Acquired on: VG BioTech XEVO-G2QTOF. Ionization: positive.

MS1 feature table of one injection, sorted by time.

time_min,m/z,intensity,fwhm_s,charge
10.35,184.982,6.8e2,3,-
10.35,284.906,1.3e2,4,-
10.35,113.018,2.4e2,1,-
10.35,608.278,1.8e2,2,-
10.35,131.535,1.6e2,1,-
10.36,149.928,1.9e2,1,-
10.36,158.005,1.3e2,2,-
10.36,169.085,2.1e2,3,-
10.37,142.121,5.0e2,4,-
10.37,140.996,2.8e2,7,-
10.37,128.106,2.6e2,3,-
10.37,139.982,2.2e2,3,-
10.37,139.989,4.9e2,4,-
10.37,147.930,2.0e2,6,-
10.37,135.079,1.7e2,7,-
10.37,354.412,1.3e2,2,-
10.38,225.164,1.4e2,4,-
10.38,121.064,1.5e2,2,-
10.39,113.015,2.8e2,2,-
10.39,622.240,2.2e2,3,-
10.39,190.956,2.0e2,1,-
10.39,188.957,1.6e2,5,-
10.39,623.251,6.5e2,3,1
10.39,112.522,1.4e2,2,-
10.39,160.098,1.3e2,2,-
10.39,182.959,2.7e2,1,-
10.39,151.034,2.0e2,9,-
10.40,160.094,1.5e2,2,-
10.40,147.932,1.8e2,3,-
10.40,143.958,1.5e2,2,-
10.41,102.127,1.2e2,3,-
10.41,638.260,1.5e2,2,-
10.41,158.116,1.4e2,3,-
10.41,171.147,1.2e2,4,-
10.41,606.273,1.5e2,2,-
10.41,640.289,1.3e2,1,-
10.42,141.983,3.5e2,4,-
10.42,110.017,1.8e2,1,-
10.42,153.138,1.4e2,3,-
10.42,94.044,2.8e2,1,-
10.42,151.030,1.4e2,2,-
10.43,99.510,1.7e2,1,-
10.43,148.055,1.4e2,3,-
10.43,178.992,1.4e2,2,-
10.43,111.521,6.9e2,8,-
10.43,228.228,1.3e2,3,-
10.43,91.504,2.6e2,2,-
10.43,281.250,1.5e2,3,-
10.44,608.288,2.0e2,3,-
10.44,149.024,1.8e2,3,-
10.44,623.256,3.1e2,2,-
10.44,182.961,1.7e2,2,-
10.44,190.957,1.6e2,2,-
10.45,173.133,5.1e2,5,-
10.45,156.990,2.5e2,1,-
10.45,267.264,2.2e2,4,-
10.45,623.293,1.8e2,3,-
10.45,301.217,3.1e2,2,-
10.46,163.037,3.8e2,4,-
10.46,223.989,3.7e2,4,-
10.46,301.209,2.6e2,5,-
10.46,113.020,1.9e2,2,-
10.46,439.179,1.3e2,1,-
10.46,624.282,3.8e2,4,-
10.46,182.964,2.6e2,2,-
10.47,255.209,3.3e2,4,-
10.47,284.910,1.4e2,2,-
10.47,284.269,2.0e2,4,-
10.47,625.305,1.7e2,2,-
10.47,639.286,3.0e2,3,-
10.47,169.084,2.1e2,5,-
10.47,623.280,2.0e2,4,-
10.48,626.307,1.6e2,1,-
10.51,140.992,2.9e2,2,-
10.51,91.501,2.7e2,4,-
10.51,188.957,2.2e2,5,-
10.51,255.230,1.9e2,2,-
10.51,625.283,1.8e2,3,-
10.51,132.532,1.4e2,3,-
10.51,109.519,1.3e2,4,-
10.52,297.245,1.7e2,2,-
10.52,301.216,1.4e2,2,-
10.52,579.293,1.6e2,3,-
10.52,639.233,1.6e2,1,-
10.52,149.023,1.4e2,2,-
10.52,147.926,1.2e2,3,-
10.53,112.518,4.1e2,4,-
10.53,101.070,2.0e2,10,-
10.53,106.086,1.5e2,2,-
10.53,579.271,1.5e2,2,-
10.54,110.019,1.6e2,8,-
10.54,579.284,3.2e2,5,-
10.54,132.530,1.4e2,2,-
10.54,267.266,3.2e2,2,-
10.54,284.264,1.5e2,5,-
10.54,635.196,1.2e2,3,-
10.55,149.932,1.4e2,2,-
10.55,160.983,1.2e2,3,-
10.55,353.269,1.5e2,3,-
10.55,449.104,1.4e2,2,-
